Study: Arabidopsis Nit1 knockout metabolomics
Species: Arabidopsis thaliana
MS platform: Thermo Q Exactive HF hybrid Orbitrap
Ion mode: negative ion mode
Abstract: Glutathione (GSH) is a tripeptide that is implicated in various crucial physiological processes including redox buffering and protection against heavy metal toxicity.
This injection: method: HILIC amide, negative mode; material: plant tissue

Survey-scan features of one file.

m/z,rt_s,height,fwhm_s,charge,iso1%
85.028,480,3.6e5,2,-,-
160.061,480,1.6e6,2,-,-
215.023,480,6.3e5,2,-,-
154.965,480,4.7e5,2,-,-
131.045,481,5.6e5,2,-,-
174.051,481,4.3e5,2,-,-
307.067,483,4.4e5,3,-,-
346.099,483,2.9e6,3,1,12
493.178,483,1.3e6,2,1,17
159.077,483,1.1e6,3,1,7
110.984,483,8.1e5,1,-,-
341.091,483,7.6e5,2,-,-
146.081,483,6.8e5,3,1,6
251.077,483,6.1e5,2,-,-
319.080,483,4.3e5,2,-,-
475.131,483,3.3e5,4,1,12
112.984,484,6.5e5,6,-,-
183.974,484,8.1e5,3,-,-
253.039,484,4.4e5,6,-,-
96.959,484,3.9e5,3,-,-
395.096,484,2.9e6,4,1,12
91.002,484,2.0e6,9,-,-
239.077,484,1.3e6,3,1,10
302.073,484,1.2e6,6,-,-
332.063,484,3.7e5,4,-,-
61.987,485,4.0e6,5,-,-
310.057,485,2.5e6,3,1,16
351.070,485,1.5e6,4,1,13
266.067,485,6.5e5,3,1,11
318.094,485,4.5e5,2,-,-
450.156,485,4.3e5,2,-,-
234.080,486,3.6e5,3,-,-
128.034,486,2.1e6,9,-,-
78.958,486,1.7e6,5,-,-
222.978,486,9.3e5,5,-,-
131.034,486,7.8e5,3,-,-
427.118,486,6.7e5,3,1,24
255.000,486,6.2e5,11,-,-
278.034,486,5.1e5,2,1,17
99.008,486,4.8e5,5,-,-
234.044,486,4.0e5,3,-,-
291.036,486,3.2e5,8,-,-
156.029,487,8.9e5,8,-,-
291.048,487,3.8e5,5,1,31
74.023,487,2.0e6,1,-,-
345.104,487,7.4e5,4,-,-
224.032,487,7.3e5,5,1,12
193.035,487,6.6e5,4,-,-
132.984,487,6.4e5,2,-,-
375.060,487,5.8e5,2,-,-
233.078,487,4.3e5,2,-,-
244.960,487,3.9e5,3,-,-
402.162,487,3.9e5,3,-,-
331.088,487,3.6e5,4,-,-
263.067,487,3.5e5,2,-,-
184.958,487,3.5e5,4,-,-
250.039,487,3.5e5,5,-,-
165.048,487,3.5e5,7,-,-
165.078,487,3.2e5,5,-,-
295.104,488,1.6e6,3,1,14
285.086,488,5.4e5,3,-,-
72.008,488,6.2e5,3,-,-
204.087,488,5.8e5,4,-,-
259.091,488,5.5e5,4,-,-
230.043,488,5.5e5,3,-,-
119.047,488,3.9e5,3,-,-
160.061,489,1.7e6,2,-,-
180.059,489,1.6e6,5,1,17
101.023,489,1.6e6,14,-,-
89.023,489,1.5e6,9,-,-
320.054,489,9.9e5,2,-,-
72.992,489,9.4e5,4,-,-
132.986,489,8.4e5,4,-,-
189.004,489,5.0e5,2,-,-
395.119,489,4.8e5,3,-,-
265.039,489,4.3e5,4,-,-
207.014,489,4.1e5,2,-,-
225.024,489,3.3e5,12,-,-
351.130,489,3.1e5,3,-,-
160.024,489,3.3e6,2,-,-
215.023,489,2.3e6,2,-,-
184.024,489,2.3e6,8,-,-
131.034,489,2.2e6,4,-,-
129.018,489,2.0e6,4,-,-
370.099,489,1.8e6,2,-,-
321.058,489,1.3e6,2,-,-
103.002,489,1.1e6,4,-,-
163.024,489,1.1e6,5,-,-
347.039,489,9.9e5,4,-,-
340.089,489,9.8e5,2,-,-
272.018,489,8.6e5,2,-,-
326.073,489,7.8e5,2,-,-
204.051,489,6.7e5,2,-,-
319.031,489,6.4e5,8,-,-
203.103,489,5.2e5,3,-,-
269.070,489,4.9e5,4,-,-
237.061,489,4.4e5,3,-,-
88.987,489,4.1e5,4,-,-
85.028,489,3.8e5,2,-,-
206.085,489,3.8e5,3,-,-
186.038,489,3.7e5,6,-,-
304.034,489,3.7e5,2,-,-
352.052,489,3.5e5,1,-,-
301.020,489,3.0e5,6,-,-
74.023,489,4.1e6,3,1,2
243.062,489,2.7e6,5,1,11
427.073,489,3.7e5,4,-,-
568.084,489,3.4e5,2,-,-
101.023,490,3.4e6,2,-,-
205.035,490,1.4e6,2,-,-
286.057,490,1.2e6,2,-,-
110.984,490,2.1e6,3,-,-
94.980,491,1.6e6,2,-,-
265.057,492,5.7e5,3,1,5
132.066,493,2.6e6,3,1,6
91.002,493,1.9e6,9,1,3
231.098,493,1.1e6,5,1,10
110.984,493,1.0e6,3,-,-
78.958,493,3.6e5,4,-,-
124.006,494,3.4e6,2,-,-
166.017,494,2.5e6,2,1,5
131.034,494,1.2e6,4,-,-
129.018,494,8.3e5,3,-,-
237.007,494,5.1e5,10,-,-
160.061,494,4.3e6,3,1,5
204.051,494,9.1e5,3,-,-
224.077,494,5.1e5,5,-,-
300.073,495,1.0e6,3,1,16
122.024,495,4.4e5,3,-,-
232.046,495,4.0e5,3,-,-
188.056,495,2.8e6,4,1,8
256.083,495,7.7e5,3,1,14
271.069,495,5.3e5,3,-,-
460.093,495,4.0e5,4,1,24
71.012,496,1.8e6,4,-,-
375.115,496,4.3e5,3,-,-
339.094,496,4.3e5,3,-,-
255.055,496,4.2e6,4,1,9
118.050,496,3.9e6,3,-,-
74.023,496,3.6e6,2,-,-
207.051,496,3.3e6,4,1,9
163.060,496,2.4e6,3,1,8
89.023,496,2.2e6,3,1,4
174.040,496,1.8e6,3,-,-
312.095,496,1.7e6,5,1,11
129.018,496,1.6e6,4,-,-
402.089,496,9.7e5,3,1,17
220.046,496,9.0e5,3,-,-
237.044,496,8.3e5,3,-,-
254.015,496,5.1e5,3,-,-
376.109,496,5.0e5,3,-,-
291.047,496,4.3e5,6,-,-
384.079,496,3.9e5,3,-,-
230.031,496,3.8e5,3,-,-
359.120,496,3.5e5,3,-,-
219.062,496,3.4e5,3,-,-
159.029,496,3.3e5,3,-,-
414.105,496,3.3e5,2,-,-
193.035,497,3.2e6,4,1,6
173.092,497,3.0e6,3,1,9
290.088,497,2.6e6,4,1,12
337.078,497,2.1e6,2,1,13
175.024,497,1.7e6,4,1,6
321.083,497,1.5e6,7,1,13
103.002,497,8.2e5,5,-,-
105.018,497,7.4e5,9,-,-
245.078,497,6.8e5,2,-,-
158.045,497,5.7e5,3,-,-
154.998,497,4.8e5,3,-,-
335.026,497,4.4e5,5,-,-
264.073,497,4.2e5,2,-,-
219.051,497,4.1e5,4,-,-
236.089,497,3.9e5,3,-,-
233.024,497,3.7e5,2,-,-
248.922,497,3.6e5,3,-,-
374.094,497,3.6e5,3,-,-
239.059,497,3.3e5,4,-,-
131.034,497,3.0e6,4,1,6
128.034,497,2.0e6,4,-,-
237.061,497,7.1e5,7,-,-
175.060,497,5.0e5,4,-,-
205.071,497,4.5e5,3,-,-
271.010,497,4.3e5,4,-,-
249.007,497,3.8e5,4,-,-
229.937,497,3.7e5,9,-,-
305.045,497,3.1e5,4,-,-
187.941,498,1.7e6,11,-,-
245.114,498,1.2e6,3,-,-
353.036,498,8.0e5,6,-,-
515.210,498,7.9e5,2,-,-
232.931,498,6.5e5,9,-,-
301.020,498,4.7e5,4,-,-
551.184,498,3.8e6,4,1,23
533.137,498,2.6e6,5,1,21
453.102,498,2.2e6,2,1,15
577.163,498,1.4e6,4,1,25
607.174,498,9.4e5,3,1,29
460.167,498,6.1e5,4,-,-
311.045,498,5.4e5,2,-,-
522.176,498,5.1e5,4,-,-
